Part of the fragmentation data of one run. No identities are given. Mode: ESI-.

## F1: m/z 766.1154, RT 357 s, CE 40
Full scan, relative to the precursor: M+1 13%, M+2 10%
203.087 = 100 / 202.079 = 89 / 201.071 = 52 / 96.960 = 13 / 216.910 = 5
219.082 = 3

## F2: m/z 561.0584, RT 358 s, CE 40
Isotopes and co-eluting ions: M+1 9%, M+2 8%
203.087 = 100 / 202.079 = 89 / 201.071 = 45 / 96.960 = 15 / 219.082 = 3
194.928 = 2 / 202.058 = 2

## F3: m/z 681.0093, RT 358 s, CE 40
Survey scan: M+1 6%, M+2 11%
203.087 = 100 / 202.079 = 96 / 201.072 = 49 / 96.960 = 26 / 216.910 = 6
219.081 = 2

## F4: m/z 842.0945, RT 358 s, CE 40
203.088 = 100 / 202.079 = 96 / 201.072 = 56 / 96.960 = 21 / 194.927 = 2

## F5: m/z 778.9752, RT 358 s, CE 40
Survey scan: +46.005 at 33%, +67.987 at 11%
203.087 = 100 / 202.079 = 98 / 201.071 = 50 / 96.960 = 7 / 216.911 = 3
219.082 = 3

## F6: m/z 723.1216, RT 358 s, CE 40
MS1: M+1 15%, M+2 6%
202.079 = 100 / 203.087 = 98 / 201.071 = 56 / 96.961 = 8 / 96.969 = 3
220.087 = 2

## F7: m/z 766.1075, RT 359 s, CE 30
202.079 = 100 / 203.087 = 94 / 201.071 = 49 / 96.960 = 3 / 219.082 = 3
505.991 = 3 / 216.910 = 2

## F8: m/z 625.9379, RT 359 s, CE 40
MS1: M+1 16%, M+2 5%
203.087 = 100 / 202.079 = 95 / 201.071 = 48 / 158.926 = 28 / 78.959 = 17
527.968 = 13 / 505.987 = 13 / 278.871 = 8 / 545.971 = 5 / 429.996 = 5
134.048 = 5 / 408.013 = 4 / 272.958 = 4 / 219.083 = 3 / 426.025 = 3
565.923 = 3 / 176.937 = 2

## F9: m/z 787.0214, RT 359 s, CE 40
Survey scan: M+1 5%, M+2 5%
203.087 = 100 / 202.079 = 85 / 201.071 = 49 / 158.925 = 17 / 505.989 = 16
78.959 = 7 / 408.014 = 4 / 202.053 = 3

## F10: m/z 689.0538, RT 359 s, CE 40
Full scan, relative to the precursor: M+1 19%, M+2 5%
203.087 = 100 / 202.079 = 90 / 201.071 = 46 / 158.926 = 37 / 505.989 = 33
78.959 = 16 / 408.012 = 5 / 134.047 = 3 / 272.958 = 2

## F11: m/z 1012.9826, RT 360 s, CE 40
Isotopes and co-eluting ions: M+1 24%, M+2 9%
158.926 = 100 / 505.989 = 87 / 203.087 = 45 / 202.079 = 44 / 78.959 = 41
201.072 = 23 / 408.012 = 17 / 134.047 = 11 / 176.936 = 8 / 272.958 = 7
426.025 = 6 / 238.893 = 6 / 174.981 = 3 / 328.046 = 2

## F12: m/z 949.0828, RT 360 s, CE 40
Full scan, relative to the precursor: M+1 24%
203.087 = 100 / 202.079 = 87 / 201.071 = 54 / 505.989 = 7 / 158.926 = 6
78.959 = 4 / 202.978 = 2

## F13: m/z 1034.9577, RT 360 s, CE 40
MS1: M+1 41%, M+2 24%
203.087 = 100 / 202.079 = 98 / 278.872 = 58 / 201.072 = 50 / 158.926 = 41
687.892 = 32 / 340.828 = 32 / 589.915 = 28 / 505.990 = 27 / 78.959 = 19
571.907 = 11 / 509.949 = 9 / 260.863 = 8 / 358.841 = 8 / 408.013 = 7
607.927 = 7 / 454.859 = 6 / 374.894 = 5 / 527.965 = 5 / 134.048 = 5
552.841 = 4 / 219.084 = 4

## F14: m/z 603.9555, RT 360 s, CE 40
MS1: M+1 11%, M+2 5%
202.079 = 100 / 203.087 = 97 / 543.936 = 61 / 276.839 = 55 / 201.071 = 51
525.925 = 46 / 78.959 = 17 / 294.851 = 11 / 390.875 = 11 / 331.928 = 8
219.082 = 4 / 526.021 = 3 / 260.844 = 3 / 214.887 = 2 / 507.909 = 2
505.993 = 2

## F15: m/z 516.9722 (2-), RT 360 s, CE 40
78.959 = 100 / 203.087 = 86 / 202.079 = 86 / 158.926 = 60 / 278.872 = 59
426.023 = 55 / 201.071 = 41 / 527.958 = 28 / 134.047 = 27 / 607.925 = 25
260.862 = 21 / 509.948 = 21 / 340.827 = 18 / 408.013 = 12 / 328.046 = 11
589.918 = 10 / 346.058 = 9 / 374.895 = 8 / 505.989 = 7 / 96.970 = 7
272.957 = 5 / 358.838 = 5

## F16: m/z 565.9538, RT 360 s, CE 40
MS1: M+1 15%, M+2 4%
202.079 = 100 / 203.087 = 100 / 201.071 = 58 / 547.945 = 37 / 78.959 = 23
529.937 = 16 / 280.849 = 13 / 467.979 = 9 / 218.893 = 8 / 332.925 = 6
565.949 = 6 / 236.904 = 6 / 298.860 = 5 / 158.926 = 5 / 198.905 = 4
219.082 = 4 / 314.913 = 3 / 394.878 = 3 / 322.860 = 3 / 134.048 = 3
485.973 = 2 / 89.079 = 2

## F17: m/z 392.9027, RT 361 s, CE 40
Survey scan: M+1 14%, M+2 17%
278.872 = 100 / 392.903 = 27 / 203.087 = 18 / 202.079 = 18 / 260.861 = 17
201.071 = 11 / 78.959 = 8 / 198.906 = 6 / 296.882 = 3 / 374.893 = 2

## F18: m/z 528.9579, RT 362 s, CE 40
202.079 = 100 / 203.087 = 98 / 78.959 = 51 / 201.071 = 51 / 528.960 = 39
279.873 = 38 / 278.872 = 33 / 510.951 = 24 / 261.862 = 11 / 158.926 = 10
134.047 = 10 / 430.997 = 7 / 260.862 = 7 / 201.025 = 6 / 375.897 = 6
316.952 = 5 / 96.970 = 4 / 346.053 = 4 / 279.909 = 3 / 492.941 = 3
347.060 = 3 / 313.828 = 2

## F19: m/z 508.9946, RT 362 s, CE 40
203.087 = 100 / 202.079 = 98 / 201.072 = 48 / 158.926 = 48 / 78.959 = 31
160.930 = 31 / 508.993 = 13 / 411.021 = 13 / 80.963 = 9 / 409.014 = 7
467.003 = 4 / 135.051 = 3 / 176.937 = 3 / 316.952 = 3 / 134.048 = 3
198.906 = 2 / 178.941 = 2 / 490.986 = 2 / 219.081 = 2 / 429.030 = 2

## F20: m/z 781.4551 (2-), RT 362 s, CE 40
203.087 = 100 / 202.079 = 94 / 201.071 = 45 / 158.925 = 28 / 505.987 = 16
78.959 = 15 / 426.022 = 7 / 408.014 = 6 / 134.048 = 5 / 176.937 = 3
478.790 = 3 / 398.817 = 3 / 202.053 = 2 / 267.178 = 2 / 202.115 = 2
1406.999 = 2 / 1549.658 = 2 / 709.870 = 2 / 691.847 = 2 / 120.971 = 2
67.801 = 2

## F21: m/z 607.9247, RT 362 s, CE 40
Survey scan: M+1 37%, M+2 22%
203.087 = 100 / 202.079 = 100 / 201.072 = 53 / 278.872 = 37 / 527.957 = 13
509.946 = 13 / 260.860 = 11 / 607.924 = 11 / 589.911 = 7 / 78.959 = 4
340.827 = 4 / 219.082 = 4 / 374.892 = 3 / 472.869 = 3 / 202.054 = 3
88.947 = 2 / 201.024 = 2 / 358.835 = 2

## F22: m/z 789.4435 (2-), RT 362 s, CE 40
202.079 = 100 / 203.087 = 99 / 201.071 = 48 / 158.925 = 11 / 78.959 = 9
505.986 = 6 / 426.022 = 3 / 201.028 = 3 / 134.048 = 2 / 606.917 = 2
470.393 = 2 / 58.519 = 2 / 896.187 = 2 / 637.646 = 2 / 615.940 = 2

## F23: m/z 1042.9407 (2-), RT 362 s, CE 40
202.079 = 100 / 203.087 = 97 / 201.071 = 53 / 158.925 = 12 / 505.990 = 9
201.027 = 4 / 78.959 = 4 / 408.014 = 3 / 1401.594 = 2 / 1898.234 = 2
847.065 = 2 / 104.674 = 2 / 433.159 = 2 / 163.438 = 2 / 282.805 = 2
116.435 = 2 / 444.395 = 2 / 482.286 = 2

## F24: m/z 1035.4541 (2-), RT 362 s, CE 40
203.087 = 100 / 202.079 = 96 / 340.828 = 87 / 687.891 = 79 / 158.925 = 72
278.872 = 69 / 589.915 = 64 / 505.988 = 54 / 201.072 = 45 / 260.862 = 39
78.959 = 28 / 571.905 = 24 / 509.947 = 21 / 607.924 = 16 / 688.894 = 15
358.839 = 14 / 454.862 = 14 / 408.013 = 13 / 527.958 = 11 / 590.915 = 10
341.828 = 7 / 176.936 = 7

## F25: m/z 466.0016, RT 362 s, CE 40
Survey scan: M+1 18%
202.079 = 100 / 203.087 = 98 / 201.071 = 52 / 143.858 = 3

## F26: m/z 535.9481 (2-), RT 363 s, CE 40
203.087 = 100 / 202.079 = 99 / 201.071 = 53 / 78.959 = 36 / 346.057 = 10
134.047 = 7 / 426.021 = 7 / 158.926 = 6 / 96.970 = 5 / 627.865 = 4
326.308 = 4 / 961.996 = 4 / 150.492 = 4 / 70.401 = 3 / 623.036 = 3
549.165 = 3 / 951.442 = 3 / 961.048 = 3 / 201.028 = 3 / 670.340 = 3
619.686 = 3 / 54.239 = 3

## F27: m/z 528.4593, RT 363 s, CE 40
78.959 = 100 / 278.872 = 77 / 158.926 = 65 / 202.079 = 55 / 203.087 = 54
429.994 = 44 / 509.948 = 40 / 260.862 = 38 / 134.047 = 32 / 201.072 = 29
374.892 = 12 / 279.874 = 8 / 294.940 = 8 / 272.958 = 7 / 315.949 = 7
346.057 = 7 / 408.012 = 7 / 96.970 = 6 / 180.908 = 5 / 211.001 = 5
328.047 = 4 / 430.995 = 4

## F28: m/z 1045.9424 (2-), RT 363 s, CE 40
202.079 = 100 / 203.087 = 98 / 201.071 = 47 / 158.926 = 25 / 505.988 = 17
78.959 = 12 / 408.011 = 7 / 244.613 = 4 / 1101.990 = 3 / 167.734 = 3
844.539 = 3 / 199.962 = 3 / 185.166 = 3 / 216.328 = 3 / 60.093 = 3
144.069 = 3

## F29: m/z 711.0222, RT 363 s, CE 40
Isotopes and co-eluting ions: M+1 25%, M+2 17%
203.087 = 100 / 202.079 = 99 / 201.071 = 52 / 278.871 = 23 / 527.964 = 20
78.959 = 17 / 541.975 = 12 / 559.985 = 11 / 158.926 = 10 / 260.863 = 10
429.993 = 5 / 509.944 = 5 / 134.048 = 4 / 198.904 = 3 / 212.846 = 3
392.903 = 3 / 57.052 = 3 / 202.059 = 2

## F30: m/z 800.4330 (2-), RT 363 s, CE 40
202.079 = 100 / 203.087 = 98 / 201.072 = 42 / 158.926 = 15 / 78.959 = 11
505.987 = 7 / 426.022 = 7 / 1599.403 = 4 / 66.582 = 4 / 408.010 = 4
113.173 = 3 / 278.711 = 3 / 514.891 = 3 / 650.668 = 3 / 394.561 = 3
409.461 = 3 / 72.754 = 3

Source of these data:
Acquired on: Thermo Orbitrap Exploris 120
Run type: pooled QC
This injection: chromatography: HILIC; Premier ZHILIC column (2.1 × 100 mm, 1.7 μm); material: Colon
Dataset: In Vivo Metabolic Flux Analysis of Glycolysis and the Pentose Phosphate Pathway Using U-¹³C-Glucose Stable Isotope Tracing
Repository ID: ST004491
